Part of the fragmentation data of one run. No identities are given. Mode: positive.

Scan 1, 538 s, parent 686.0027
102.069 30
117.091 100
124.082 51
133.085 31
144.076 16
146.094 55
164.095 20
175.135 28
177.112 21
190.121 25
199.127 22
207.786 19
208.115 17
232.130 17
233.174 39
371.232 17
380.750 16
389.246 18
447.288 23
467.308 16
563.375 18
679.461 17

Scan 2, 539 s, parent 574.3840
99.081 2
102.071 2
144.080 2
146.089 4
157.121 4
172.098 2
186.109 2
197.112 2
215.160 2
273.208 2
295.195 2
313.196 2
331.203 2
371.241 2
411.274 2
490.007 2
505.332 2
527.354 2
553.353 2
553.865 3
563.370 2
574.385 100

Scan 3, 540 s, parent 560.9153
99.080 16
105.070 12
115.074 24
117.090 34
133.086 18
144.080 13
157.122 100
158.127 23
167.039 14
172.096 15
180.107 12
185.128 14
208.121 13
215.160 29
233.174 16
295.186 39
308.293 13
353.226 25
371.239 22
429.281 51
487.321 16
527.355 13

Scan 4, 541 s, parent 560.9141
99.079 40
109.100 17
114.094 15
115.079 25
117.091 23
133.090 16
134.060 14
157.121 100
164.923 14
168.108 16
175.135 21
178.172 21
215.163 16
251.174 22
254.098 35
313.191 18
371.241 29
372.241 16
411.268 18
429.283 35
559.363 17
559.408 18

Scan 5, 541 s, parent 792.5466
102.067 42
117.091 26
124.080 76
131.086 21
133.085 100
144.077 20
146.093 51
168.106 46
175.132 19
177.111 24
190.119 19
191.128 36
193.110 24
208.116 20
212.132 34
249.170 19
409.265 19
447.292 37
563.374 22
679.460 22
737.494 19
738.497 19

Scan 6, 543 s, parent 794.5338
102.068 31
117.091 38
124.081 56
133.087 72
146.094 71
149.086 24
168.108 52
175.132 26
177.112 45
186.122 44
190.121 22
207.790 23
212.134 28
438.286 23
505.337 40
525.350 34
554.364 24
563.381 20
621.414 25
679.459 26
737.499 22
794.532 100

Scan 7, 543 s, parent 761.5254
89.060 38
102.068 25
117.090 27
124.081 100
133.086 30
146.094 64
147.100 50
149.089 23
166.090 19
168.107 39
175.133 45
177.114 24
186.124 24
190.118 24
199.130 18
205.142 23
233.177 22
251.817 18
263.205 17
447.289 18
563.374 20
679.455 18

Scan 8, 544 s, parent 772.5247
89.061 16
102.068 13
117.091 31
124.081 39
133.086 17
146.095 33
147.101 13
157.105 9
168.106 17
175.132 9
177.113 11
190.121 21
193.114 11
208.119 10
233.175 10
371.244 8
389.252 8
409.267 9
447.292 12
563.381 10
679.456 15
772.521 100

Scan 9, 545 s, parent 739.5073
80.053 40
102.069 64
103.076 38
115.077 37
117.091 64
124.083 62
133.089 63
146.094 100
161.116 48
168.107 92
190.120 55
193.113 38
209.109 37
212.135 44
389.254 53
409.269 38
447.291 52
496.331 44
621.415 46
679.461 55
736.498 40
737.495 43

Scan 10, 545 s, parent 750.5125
102.068 21
103.075 23
117.092 11
124.082 27
133.087 17
144.078 9
146.095 33
149.084 11
157.128 11
161.120 25
168.108 26
175.135 12
177.113 15
190.125 17
193.114 15
233.176 13
409.771 10
505.333 9
583.898 10
621.412 12
747.498 9
750.510 100

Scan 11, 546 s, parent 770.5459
89.058 37
102.069 65
117.091 54
124.081 100
129.092 24
131.090 21
133.086 72
146.094 79
147.103 28
168.109 59
177.114 57
188.106 23
190.120 39
197.784 28
205.143 28
233.175 35
389.243 27
409.266 26
447.297 23
505.336 22
679.455 23
737.509 26

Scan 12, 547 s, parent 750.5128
102.068 14
103.077 8
104.083 8
115.077 7
117.094 19
124.081 18
133.087 9
146.096 19
161.117 7
164.097 11
168.109 18
177.114 15
190.122 20
199.126 7
208.120 8
233.180 10
409.268 11
416.269 8
563.381 17
679.462 9
737.504 11
750.511 100

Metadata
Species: Bacillus pumilus with Zea mays
Mass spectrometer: maXis
Preparation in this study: Rhizosphere extracted with 80% methanol; maXis QTOF, C18 column, positive mode, 5 µL injection.
Method: C18 column, positive mode, maXis
Extract: 80% methanol
Material: maize rhizosphere
Treatment: Bacillus pumilus inoculation
Dataset: 2015 10 05 BacilliInteractions
